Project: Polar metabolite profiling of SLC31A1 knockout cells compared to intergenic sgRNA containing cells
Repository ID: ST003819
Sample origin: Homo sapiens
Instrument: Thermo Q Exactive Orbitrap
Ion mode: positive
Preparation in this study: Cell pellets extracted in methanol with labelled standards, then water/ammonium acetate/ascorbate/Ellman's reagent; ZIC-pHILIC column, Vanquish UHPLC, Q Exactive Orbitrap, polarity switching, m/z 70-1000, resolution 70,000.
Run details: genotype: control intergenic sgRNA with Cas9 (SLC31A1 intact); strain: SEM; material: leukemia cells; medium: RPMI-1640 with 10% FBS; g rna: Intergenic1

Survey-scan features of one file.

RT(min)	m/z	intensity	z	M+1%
2.31	222.098	2.4e5	-	-
2.31	168.069	2.4e5	-	-
2.31	248.114	2.3e5	-	-
2.31	178.098	2.0e5	-	-
2.31	210.099	2.0e5	-	-
2.31	181.072	1.9e5	-	-
2.31	259.130	1.8e5	-	-
2.31	198.099	1.8e5	-	-
2.31	207.088	1.7e5	-	-
2.31	238.130	1.6e5	-	-
2.31	130.123	1.6e5	-	-
2.33	165.077	6.8e5	-	-
2.33	206.104	5.0e5	-	-
2.33	220.119	4.4e5	-	-
2.33	141.066	4.3e5	-	-
2.33	139.087	4.2e5	-	-
2.33	161.082	4.1e5	-	-
2.33	176.093	3.9e5	-	-
2.33	173.082	3.5e5	-	-
2.33	217.119	3.3e5	-	-
2.33	165.113	3.3e5	-	-
2.33	218.103	3.2e5	-	-
2.33	192.088	2.7e5	-	-
2.33	143.082	2.7e5	-	-
2.33	133.086	2.7e5	-	-
2.33	223.119	2.7e5	-	-
2.33	177.112	2.6e5	-	-
2.33	177.077	2.5e5	-	-
2.33	247.130	2.5e5	-	-
2.33	188.093	2.4e5	-	-
2.33	204.087	2.0e5	-	-
2.33	233.114	2.0e5	-	-
2.33	189.113	1.9e5	-	-
2.33	230.103	1.7e5	-	-
2.33	244.118	1.6e5	-	-
2.33	204.123	1.5e5	-	-
2.33	246.134	1.4e5	-	-
2.33	120.056	1.4e5	-	-
2.35	139.123	3.1e5	-	-
2.37	183.113	1.9e5	-	-
2.37	174.112	1.4e5	-	-
2.37	171.185	1.3e5	-	-
2.37	212.105	1.2e5	-	-
2.37	290.094	1.1e5	-	-
2.39	213.087	5.5e5	-	-
2.39	212.149	2.5e5	-	-
2.39	212.084	1.4e5	-	-
2.43	121.076	6.2e5	-	-
2.43	154.050	4.2e5	-	-
2.43	336.064	2.5e5	-	-
2.43	190.098	1.8e5	-	-
2.43	218.081	1.4e5	-	-
2.43	397.168	1.1e5	-	-
2.44	195.076	4.2e5	1	18
2.44	169.133	3.9e5	-	-
2.44	197.081	1.9e5	-	-
2.44	199.071	1.4e5	-	-
2.46	124.076	4.1e5	-	-
2.46	168.085	3.7e5	-	-
2.48	149.071	1.1e6	1	7
2.48	177.066	1.3e5	-	-
2.50	198.053	6.3e5	-	-
2.50	214.107	3.8e5	-	-
2.50	133.076	1.4e5	-	-
2.50	227.175	1.2e5	-	-
2.52	136.039	2.9e5	-	-
2.52	199.097	2.3e5	-	-
2.52	212.085	1.6e5	-	-
2.52	220.133	1.3e5	-	-
2.54	138.091	8.5e5	1	11
2.54	273.130	1.1e5	-	-
2.56	256.081	7.1e5	1	13
2.56	162.055	5.4e5	-	-
2.56	103.087	4.9e5	-	-
2.56	261.037	1.2e5	-	-
2.56	280.165	1.1e5	-	-
2.58	239.055	4.7e5	-	-
2.58	241.104	1.9e5	-	-
2.58	202.144	1.8e5	-	-
2.60	157.072	2.3e5	-	-
2.60	245.138	2.1e5	-	-
2.60	227.055	2.0e5	-	-
2.60	165.048	1.9e5	-	-
2.60	187.083	1.6e5	-	-
2.60	227.128	1.6e5	-	-
2.62	137.082	6.2e5	-	-
2.62	179.093	3.6e5	-	-
2.62	127.050	2.8e5	-	-
2.62	149.082	2.6e5	-	-
2.62	156.077	2.2e5	-	-
2.62	155.093	2.1e5	-	-
2.62	172.072	1.8e5	-	-
2.62	155.118	1.6e5	-	-
2.62	128.082	1.5e5	-	-
2.62	109.076	1.1e5	-	-
2.64	208.016	1.1e6	1	11
2.64	110.060	1.8e5	-	-
2.64	116.016	1.4e5	-	-
2.66	168.123	6.2e5	-	-
2.66	170.045	5.3e5	-	-
2.66	89.060	3.7e5	-	-
2.66	299.951	1.6e5	-	-
2.68	397.155	2.5e5	-	-
2.68	203.081	1.9e5	-	-
2.68	184.133	1.2e5	-	-
2.70	437.046	6.9e5	1	21
2.70	182.045	3.8e5	-	-
2.70	171.076	3.3e5	-	-
2.70	194.081	2.9e5	-	-
2.70	140.034	2.0e5	-	-
2.70	501.228	1.4e5	-	-
2.70	469.201	1.1e5	-	-
2.72	198.076	1.1e6	1	9
2.72	100.076	5.6e5	-	-
2.72	130.086	4.6e5	-	-
2.72	229.154	2.9e5	-	-
2.72	194.092	1.4e5	-	-
2.72	167.118	1.2e5	-	-
2.72	221.092	1.1e5	-	-
2.74	187.060	6.8e5	-	-
2.74	568.991	3.5e5	1	30
2.74	185.128	3.0e5	-	-
2.74	206.139	2.2e5	-	-
2.74	120.081	1.4e5	-	-
2.74	245.100	1.2e5	-	-
2.74	211.144	1.1e5	-	-
2.74	223.096	1.1e5	-	-
2.74	144.102	1.0e5	-	-
2.75	523.210	1.4e5	-	-
2.75	459.029	1.2e5	-	-
2.75	124.063	1.2e5	-	-
2.75	243.050	1.1e5	-	-
2.75	395.036	1.0e5	-	-
2.77	298.096	6.7e5	1	11
2.77	142.086	2.6e5	-	-
2.77	188.055	2.2e5	-	-
2.79	111.055	5.0e5	-	-
2.79	366.075	2.6e5	-	-
2.79	178.050	2.5e5	-	-
2.79	243.134	1.6e5	-	-
2.79	136.062	1.5e5	-	-
2.79	291.141	1.2e5	-	-
2.79	297.995	1.1e5	-	-
2.81	462.966	1.2e5	-	-
2.83	169.097	8.8e5	1	9
2.83	213.087	2.6e5	-	-
2.83	427.179	1.1e5	-	-
2.85	217.107	2.8e5	-	-
2.85	173.081	1.5e5	-	-
2.85	257.077	1.1e5	-	-
2.85	295.038	1.1e5	-	-
2.87	152.082	2.4e5	-	-
2.87	395.139	2.3e5	-	-
2.87	190.098	2.2e5	-	-
2.87	102.066	1.3e5	-	-
2.87	139.039	1.2e5	-	-
2.89	85.076	1.1e6	-	-
2.89	157.061	8.1e5	-	-
2.89	208.154	6.9e5	-	-
2.89	98.071	5.0e5	-	-
2.89	103.087	3.7e5	-	-
2.89	180.065	2.9e5	-	-
2.89	174.076	2.5e5	-	-
2.89	157.049	2.0e5	-	-
2.89	182.092	1.6e5	-	-
2.89	245.092	1.3e5	-	-
2.91	158.117	4.8e5	-	-
2.91	118.050	2.3e5	-	-
2.91	74.060	2.1e5	-	-
2.91	229.104	1.6e5	-	-
2.91	224.103	1.2e5	-	-
2.91	138.074	1.1e5	-	-
2.91	72.044	1.0e5	-	-
2.93	102.055	7.8e5	-	-
2.93	268.960	7.7e5	-	-
2.93	184.097	3.3e5	-	-
2.93	313.136	3.2e5	-	-
2.93	126.091	2.7e5	-	-
2.93	175.054	2.2e5	-	-
2.93	86.096	1.5e5	-	-
2.93	212.105	1.2e5	-	-
2.93	167.034	1.2e5	-	-
2.93	135.055	1.0e5	-	-
2.95	196.060	8.6e5	1	10
2.95	134.081	4.1e5	-	-
2.95	190.050	3.8e5	-	-
2.95	399.170	2.5e5	-	-
2.95	430.997	2.1e5	-	-
2.95	261.121	1.9e5	-	-
2.95	140.071	1.9e5	-	-
2.95	229.082	1.6e5	-	-
2.95	181.061	1.3e5	-	-
2.95	131.118	1.3e5	-	-
2.95	125.034	1.1e5	-	-
2.95	178.097	1.1e5	-	-
2.97	170.081	5.1e5	-	-
2.97	163.039	4.0e5	-	-
2.97	169.049	3.2e5	-	-
2.97	181.049	3.1e5	-	-
2.97	409.015	2.4e5	-	-
